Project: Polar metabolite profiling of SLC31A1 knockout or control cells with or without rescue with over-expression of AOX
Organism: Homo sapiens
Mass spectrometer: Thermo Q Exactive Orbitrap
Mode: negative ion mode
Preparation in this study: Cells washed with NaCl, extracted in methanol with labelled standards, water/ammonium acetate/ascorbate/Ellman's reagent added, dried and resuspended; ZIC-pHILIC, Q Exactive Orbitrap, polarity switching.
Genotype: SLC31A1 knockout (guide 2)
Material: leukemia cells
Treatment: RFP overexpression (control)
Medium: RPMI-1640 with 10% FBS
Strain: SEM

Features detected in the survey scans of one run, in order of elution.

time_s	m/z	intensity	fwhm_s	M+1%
759	285.026	1.6e5	19	-
760	289.020	1.9e5	21	15
760	231.051	1.4e5	18	-
760	477.069	8.0e4	20	-
760	347.048	7.5e4	17	-
760	487.095	7.5e4	20	-
761	515.090	2.8e5	34	26
762	369.009	1.3e5	15	18
762	505.065	8.2e4	10	-
763	187.966	2.6e5	15	-
763	143.976	1.2e5	14	-
763	579.029	1.2e5	13	20
763	240.871	8.2e4	27	-
765	257.982	2.4e5	3	15
766	159.030	6.9e5	15	8
766	245.030	3.0e5	19	-
766	112.988	2.3e5	5	-
766	345.059	1.0e5	11	23
766	162.894	9.6e4	35	-
766	160.893	7.2e4	40	-
768	231.015	7.6e5	16	9
768	200.998	1.4e5	347	-
768	87.045	7.6e4	345	-
769	187.025	3.1e5	17	-
771	169.015	7.1e5	17	9
771	581.101	8.9e4	37	27
771	493.064	8.8e4	32	-
771	215.998	7.3e4	19	-
772	349.042	2.6e5	36	-
772	219.015	2.5e5	26	-
772	139.004	1.0e5	39	-
772	379.033	9.7e4	12	-
772	477.090	8.8e4	17	-
772	159.894	7.2e4	36	-
774	537.104	1.6e5	15	20
774	303.036	2.9e5	51	-
774	73.030	1.7e5	22	-
775	101.024	7.2e5	19	-
775	157.014	2.3e5	23	-
775	379.015	9.7e4	11	-
777	210.986	1.4e5	15	-
777	297.047	9.8e4	20	-
777	124.988	7.7e4	22	-
779	112.988	2.3e5	14	-
784	307.031	4.3e5	17	14
784	292.978	1.5e5	17	-
784	659.094	1.3e5	14	26
785	365.037	1.5e5	19	21
785	293.052	1.2e5	26	9
785	72.993	1.1e5	28	-
786	367.053	2.3e5	26	-
786	140.983	1.4e5	14	-
786	148.986	7.3e4	20	-
788	433.063	1.8e5	65	24
789	370.956	1.2e5	23	-
789	153.991	7.2e4	11	-
791	174.041	7.4e4	336	-
792	319.031	5.0e5	23	12
792	128.035	8.4e5	40	-
792	343.031	1.2e5	21	20
792	301.021	1.0e5	45	-
792	420.051	8.6e4	20	-
794	387.058	2.3e5	19	13
798	419.047	4.3e5	20	-
798	373.042	2.5e5	19	15
798	487.073	9.0e4	20	-
798	265.020	7.8e4	17	-
799	345.059	1.2e5	11	21
799	171.067	7.8e4	232	-
800	533.079	1.1e5	31	-
800	289.020	3.6e5	16	12
800	110.025	3.4e5	218	-
800	146.046	8.4e4	37	-
800	663.117	7.8e4	9	32
801	240.052	5.3e5	11	9
802	342.045	4.9e5	14	13
802	216.052	2.1e5	12	-
802	159.528	1.7e5	12	-
802	172.062	7.7e4	15	-
803	227.020	1.8e5	35	11
803	364.028	1.1e5	11	-
803	286.021	7.2e4	11	-
803	355.053	1.0e5	14	-
803	467.069	7.9e4	89	-
805	275.041	1.4e6	17	11
805	437.058	2.0e5	17	17
806	197.010	2.4e5	29	-
806	479.069	2.1e5	87	-
811	435.079	2.3e5	62	-
811	112.988	2.1e5	281	-
812	273.025	2.4e5	15	11
813	331.031	3.9e5	68	16
817	259.010	2.2e5	14	12
817	153.113	7.2e4	20	-
822	285.026	1.8e5	17	13
822	393.032	1.2e5	17	-
827	128.035	8.1e5	53	-
827	271.010	2.1e5	16	11
827	170.010	1.3e5	143	-
827	395.048	7.5e4	16	11
